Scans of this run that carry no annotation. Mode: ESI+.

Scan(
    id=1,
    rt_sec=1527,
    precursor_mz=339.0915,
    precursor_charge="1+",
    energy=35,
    msms=[(162.8672, 179), (177.0609, 82), (183.0122, 56), (201.1609, 71), (219.1710, 167), (295.1792, 54), (302.9502, 201), (304.2612, 166), (321.0770, 1000), (329.7318, 54)]
)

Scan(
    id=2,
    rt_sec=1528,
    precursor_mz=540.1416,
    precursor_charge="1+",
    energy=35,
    msms=[(233.1169, 33), (308.1698, 100), (318.2396, 28), (334.0460, 21), (335.1959, 37), (336.2073, 323), (393.1430, 31), (411.1326, 1000), (465.1479, 156), (522.1962, 92)]
)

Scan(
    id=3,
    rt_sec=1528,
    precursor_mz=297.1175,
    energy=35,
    msms=[(88.9933, 168), (134.9372, 396), (236.9237, 253), (239.0975, 196), (250.0295, 126), (251.1100, 224), (261.1082, 210), (278.1514, 257), (279.2664, 1000), (287.3092, 114)]
)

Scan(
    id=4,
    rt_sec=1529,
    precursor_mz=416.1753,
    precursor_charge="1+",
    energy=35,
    msms=[(162.9377, 47), (166.1053, 30), (222.8763, 40), (302.9531, 45), (320.2133, 128), (320.9119, 494), (338.3223, 250), (338.9555, 1000), (397.1591, 20)]
)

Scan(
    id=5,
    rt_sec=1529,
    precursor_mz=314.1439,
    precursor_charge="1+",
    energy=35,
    msms=[(134.8434, 244), (152.1707, 70), (295.7376, 57), (296.8172, 1000)]
)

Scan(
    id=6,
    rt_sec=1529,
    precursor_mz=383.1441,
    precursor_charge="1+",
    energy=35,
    msms=[(203.1194, 114), (217.1358, 61), (221.0612, 144), (227.1329, 72), (245.0544, 80), (263.0646, 691), (329.1873, 40), (347.1577, 157), (348.2204, 62), (365.2328, 1000)]
)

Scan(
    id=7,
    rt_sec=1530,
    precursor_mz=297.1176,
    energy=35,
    msms=[(121.0020, 144), (134.1348, 131), (134.9738, 378), (225.1273, 143), (236.9478, 372), (251.0405, 280), (252.1736, 176), (255.1314, 221), (278.3089, 375), (279.2278, 1000)]
)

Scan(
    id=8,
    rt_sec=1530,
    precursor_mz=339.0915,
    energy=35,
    msms=[(162.9923, 286), (177.1951, 69), (219.1497, 176), (258.1380, 82), (293.0903, 144), (302.3157, 137), (303.2832, 101), (304.1001, 128), (320.2499, 455), (321.0785, 1000)]
)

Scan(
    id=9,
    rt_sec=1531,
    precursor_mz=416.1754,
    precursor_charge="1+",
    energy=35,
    msms=[(162.9603, 42), (166.0558, 26), (222.9711, 25), (320.2527, 90), (320.9189, 453), (338.8178, 1000), (397.2513, 23), (398.1264, 30), (398.8023, 99)]
)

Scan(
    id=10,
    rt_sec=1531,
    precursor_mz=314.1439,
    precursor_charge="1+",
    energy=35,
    msms=[(135.0211, 242), (152.1016, 74), (296.1443, 267), (296.8511, 1000)]
)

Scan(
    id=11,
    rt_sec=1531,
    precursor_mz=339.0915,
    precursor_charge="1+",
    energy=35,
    msms=[(144.9481, 64), (162.8514, 169), (176.9958, 121), (219.0069, 142), (284.8608, 74), (293.1391, 71), (303.0287, 152), (304.1775, 82), (320.3190, 408), (321.1171, 1000)]
)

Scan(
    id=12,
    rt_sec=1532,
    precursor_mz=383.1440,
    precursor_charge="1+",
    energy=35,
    msms=[(203.0601, 95), (217.1832, 50), (221.0810, 111), (227.1845, 49), (245.0778, 103), (263.0796, 621), (329.1346, 36), (347.1624, 146), (348.1501, 59), (365.1684, 1000)]
)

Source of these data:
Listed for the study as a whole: Petroselinum crispum, blank sample
Mass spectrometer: LTQ-FT (Thermo Fisher Scientific)
Sample: treatment: cultivation shelf grown; tissue: shoot; organism: Petroselinum crispum; cultivar: Paramount
Dataset: LC-MS analysis of parsley
Repository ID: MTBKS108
